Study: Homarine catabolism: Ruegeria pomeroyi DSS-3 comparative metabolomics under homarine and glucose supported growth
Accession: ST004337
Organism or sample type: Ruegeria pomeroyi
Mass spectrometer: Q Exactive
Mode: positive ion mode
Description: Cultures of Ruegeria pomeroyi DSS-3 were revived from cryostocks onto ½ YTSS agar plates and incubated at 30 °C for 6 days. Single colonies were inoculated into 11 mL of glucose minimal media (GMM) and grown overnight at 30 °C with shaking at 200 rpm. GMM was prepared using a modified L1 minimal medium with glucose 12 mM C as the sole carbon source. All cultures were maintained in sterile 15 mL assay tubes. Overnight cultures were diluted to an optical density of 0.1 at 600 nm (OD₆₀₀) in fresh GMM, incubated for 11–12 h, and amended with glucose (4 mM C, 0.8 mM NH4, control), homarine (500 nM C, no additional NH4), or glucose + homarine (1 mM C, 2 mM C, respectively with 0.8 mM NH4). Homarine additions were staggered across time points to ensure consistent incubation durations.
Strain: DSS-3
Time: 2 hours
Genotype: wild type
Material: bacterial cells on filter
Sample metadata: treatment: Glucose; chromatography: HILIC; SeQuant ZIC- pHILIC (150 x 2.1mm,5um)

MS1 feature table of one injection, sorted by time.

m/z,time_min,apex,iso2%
155.0340,2.30,2.3e4,-
616.4627,2.30,1.8e4,-
154.0863,2.32,4.7e4,-
330.2639,2.32,2.0e4,-
202.2167,2.32,1.8e4,-
212.0328,2.32,1.6e4,-
298.0968,2.34,1.7e5,-
139.0503,2.34,3.5e4,-
166.0500,2.35,2.4e4,-
556.4057,2.35,1.6e4,-
95.0497,2.35,1.6e4,-
62.9825,2.37,4.9e4,-
315.3007,2.37,4.7e4,-
78.9563,2.37,1.9e4,-
279.0452,2.39,2.2e4,-
436.3421,2.39,1.8e4,-
319.0548,2.39,1.6e4,-
123.0406,2.40,3.7e4,-
622.3068,2.40,2.2e4,-
180.0445,2.40,1.6e4,-
144.9275,2.45,3.7e4,-
361.1971,2.45,2.5e4,-
115.1233,2.45,2.2e4,-
438.3788,2.45,1.9e4,-
157.1700,2.45,1.7e4,-
127.0728,2.46,6.3e4,-
209.1022,2.46,4.3e4,-
226.1285,2.46,1.7e4,-
139.0502,2.50,3.1e4,-
244.1908,2.50,1.7e4,-
405.1996,2.53,1.6e4,-
96.0449,2.54,1.8e5,-
106.0867,2.54,1.2e5,-
356.8805,2.54,1.8e4,-
114.0553,2.54,1.6e4,-
62.0608,2.56,1.4e5,-
276.1079,2.56,6.4e4,-
445.1650,2.56,2.4e4,-
278.9031,2.56,2.3e4,-
122.5473,2.56,1.7e4,-
101.1078,2.56,1.6e4,-
151.0974,2.59,1.5e5,-
136.0870,2.59,1.5e5,-
126.0664,2.59,1.3e5,-
125.0711,2.59,9.4e4,-
154.0975,2.59,8.8e4,-
152.0819,2.59,8.6e4,-
164.0932,2.59,8.3e4,-
167.0928,2.59,7.6e4,-
193.1084,2.59,7.0e4,-
153.0771,2.59,6.9e4,-
156.0769,2.59,6.3e4,-
128.0820,2.59,6.2e4,-
109.0764,2.59,5.5e4,-
108.0562,2.59,5.1e4,-
175.0971,2.59,4.2e4,-
139.0502,2.59,3.5e4,-
202.1082,2.59,2.9e4,-
156.1132,2.59,1.8e4,-
198.1235,2.59,1.7e4,-
170.9699,2.62,3.2e4,-
538.1637,2.62,1.8e4,-
115.0756,2.67,1.6e4,-
380.3370,2.69,1.6e4,-
151.0915,2.70,3.3e4,-
72.0451,2.72,1.8e4,-
120.0658,2.72,1.7e4,-
95.0245,2.77,1.6e5,-
218.9365,2.77,1.8e4,-
133.0634,2.78,1.9e4,-
212.0328,2.80,1.7e4,-
220.1697,2.80,1.7e4,-
191.1642,2.80,1.6e4,-
284.1703,2.81,4.7e4,-
140.0108,2.81,1.9e4,-
267.1439,2.84,2.6e4,-
115.0694,2.86,2.7e4,-
67.0298,2.86,1.6e4,-
340.3482,2.86,1.6e4,-
97.0401,2.88,9.6e4,-
124.0871,2.88,7.4e4,-
136.0870,2.88,6.3e4,-
152.0820,2.88,3.5e4,-
163.0978,2.88,2.3e4,-
139.0964,2.88,2.3e4,-
108.0567,2.88,1.8e4,-
352.2594,2.89,1.6e4,-
139.0503,2.91,3.8e4,-
133.0634,2.94,2.6e4,-
89.0715,2.97,1.2e5,-
103.0870,2.97,1.1e5,-
117.0662,2.97,1.0e5,-
137.0822,2.97,8.9e4,-
128.0820,2.97,8.3e4,-
84.0563,2.97,7.4e4,-
167.0928,2.97,7.1e4,-
115.0869,2.97,6.3e4,-
155.0928,2.97,6.1e4,-
141.0770,2.97,5.3e4,-
170.0925,2.97,5.3e4,-
